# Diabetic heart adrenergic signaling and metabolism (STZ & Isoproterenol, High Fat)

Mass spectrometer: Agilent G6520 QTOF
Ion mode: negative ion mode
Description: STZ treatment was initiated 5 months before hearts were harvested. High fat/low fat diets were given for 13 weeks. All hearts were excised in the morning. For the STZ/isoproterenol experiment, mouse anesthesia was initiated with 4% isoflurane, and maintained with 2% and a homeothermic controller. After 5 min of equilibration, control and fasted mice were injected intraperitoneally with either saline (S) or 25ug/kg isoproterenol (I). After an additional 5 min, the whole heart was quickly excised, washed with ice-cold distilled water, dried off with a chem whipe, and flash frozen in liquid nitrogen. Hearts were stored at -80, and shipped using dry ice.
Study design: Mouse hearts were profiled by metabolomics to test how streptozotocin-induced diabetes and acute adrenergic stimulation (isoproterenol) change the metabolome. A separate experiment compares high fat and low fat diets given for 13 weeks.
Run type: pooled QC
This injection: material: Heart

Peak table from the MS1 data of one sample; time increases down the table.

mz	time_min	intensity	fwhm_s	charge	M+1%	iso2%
449.309	2.21	9.6e2	7	-	-	-
304.048	2.21	9.5e2	13	-	-	-
1089.202	2.23	4.2e3	12	1	102	-
818.596	2.23	3.2e3	17	-	-	-
733.514	2.23	2.6e3	13	1	48	-
661.461	2.23	2.5e3	8	-	-	-
1163.220	2.23	1.7e3	15	1	116	-
779.533	2.23	1.6e3	9	1	58	-
717.500	2.23	1.3e3	12	-	-	-
247.030	2.23	9.1e2	10	-	-	-
613.875	2.25	1.1e3	16	-	-	-
829.545	2.25	1.1e3	7	-	-	-
737.312	2.25	1.1e3	12	1	64	77
417.253	2.25	8.7e2	5	-	-	-
833.606	2.25	8.2e2	11	-	-	-
578.313	2.26	3.3e3	5	-	-	-
711.913	2.26	2.1e3	16	-	-	-
716.538	2.26	1.0e3	8	-	-	-
1168.217	2.26	9.9e2	12	-	-	-
889.927	2.26	9.5e2	8	-	-	-
1121.659	2.28	3.4e3	11	1	67	60
991.917	2.28	2.3e3	16	-	-	-
755.520	2.28	1.8e3	14	1	58	88
702.571	2.28	1.8e3	8	-	-	-
938.957	2.28	1.3e3	33	-	-	-
710.532	2.28	9.9e2	12	-	-	-
695.491	2.28	9.3e2	17	-	-	-
1159.952	2.30	2.0e3	18	1	32	42
827.546	2.30	1.2e3	13	-	-	-
699.537	2.30	9.4e2	9	-	-	-
711.541	2.31	2.7e3	15	1	58	45
437.234	2.31	2.4e3	6	-	-	-
700.576	2.31	1.4e3	11	-	-	-
691.951	2.31	1.2e3	18	-	-	-
618.533	2.31	1.1e3	6	-	-	-
745.892	2.31	9.8e2	15	-	-	-
993.915	2.31	9.7e2	13	-	-	-
877.916	2.31	9.7e2	11	-	-	-
710.919	2.31	9.5e2	11	-	-	-
693.499	2.31	9.1e2	12	-	-	-
1015.188	2.31	8.4e2	12	1	101	-
841.934	2.33	4.4e3	16	-	-	-
123.999	2.33	2.9e3	14	-	-	-
637.185	2.33	1.7e3	13	1	34	-
754.530	2.33	1.5e3	17	-	-	-
735.536	2.33	1.1e3	9	-	-	-
1017.185	2.33	1.0e3	12	1	68	64
759.533	2.33	8.6e2	10	-	-	-
798.531	2.33	8.2e2	9	-	-	-
136.883	2.35	3.2e3	12	-	-	-
465.152	2.35	2.7e3	23	-	-	-
751.542	2.35	1.8e3	13	-	-	-
700.569	2.35	1.5e3	7	-	-	-
662.470	2.35	1.3e3	12	-	-	-
615.874	2.35	1.2e3	11	-	-	-
135.886	2.35	1.1e3	12	-	-	-
640.519	2.36	4.0e3	8	-	-	-
321.060	2.36	3.8e3	7	-	-	-
93.028	2.36	3.4e3	8	-	-	-
641.535	2.36	3.4e3	10	-	-	-
687.536	2.36	3.0e3	6	-	-	-
635.184	2.36	2.5e3	15	-	-	-
646.552	2.36	2.0e3	7	1	42	-
1112.947	2.36	2.0e3	19	-	-	-
323.060	2.36	1.9e3	7	-	-	-
395.079	2.36	1.6e3	11	1	40	-
663.474	2.36	1.6e3	8	-	-	-
1121.979	2.36	1.6e3	22	-	-	-
1009.972	2.36	1.3e3	16	-	-	-
523.267	2.36	1.1e3	4	-	-	-
501.079	2.36	1.1e3	4	-	-	-
665.476	2.36	8.7e2	6	-	-	-
367.226	2.38	4.4e3	4	-	-	-
519.091	2.38	1.7e3	5	-	-	-
515.133	2.38	1.6e3	13	1	39	-
149.993	2.38	1.1e3	7	-	-	-
593.333	2.40	3.5e3	4	-	-	-
516.278	2.40	2.9e3	5	-	-	-
515.277	2.40	1.8e3	10	-	-	-
205.023	2.40	1.4e3	8	-	-	-
1127.634	2.41	4.0e3	7	1	40	-
253.204	2.41	3.7e3	5	-	-	-
1048.538	2.41	3.3e3	5	-	-	-
331.250	2.41	2.7e3	6	-	-	-
544.297	2.41	2.6e3	11	-	-	-
1024.533	2.41	2.5e3	4	-	-	-
309.264	2.41	2.2e3	7	-	-	-
329.233	2.41	2.0e3	6	-	-	-
305.232	2.41	1.2e3	6	-	-	-
146.073	2.41	9.4e2	7	-	-	-
850.558	2.41	9.2e2	4	-	-	-
772.501	2.41	8.7e2	22	-	-	-
1193.638	2.43	4.4e3	4	1	75	46
550.291	2.43	4.2e3	7	-	-	-
564.332	2.43	3.7e3	5	-	-	-
1002.547	2.43	3.5e3	5	-	-	-
574.295	2.43	3.5e3	8	-	-	-
1000.533	2.43	3.3e3	6	-	-	-
460.237	2.43	3.1e3	9	-	-	-
269.201	2.43	3.0e3	6	-	-	-
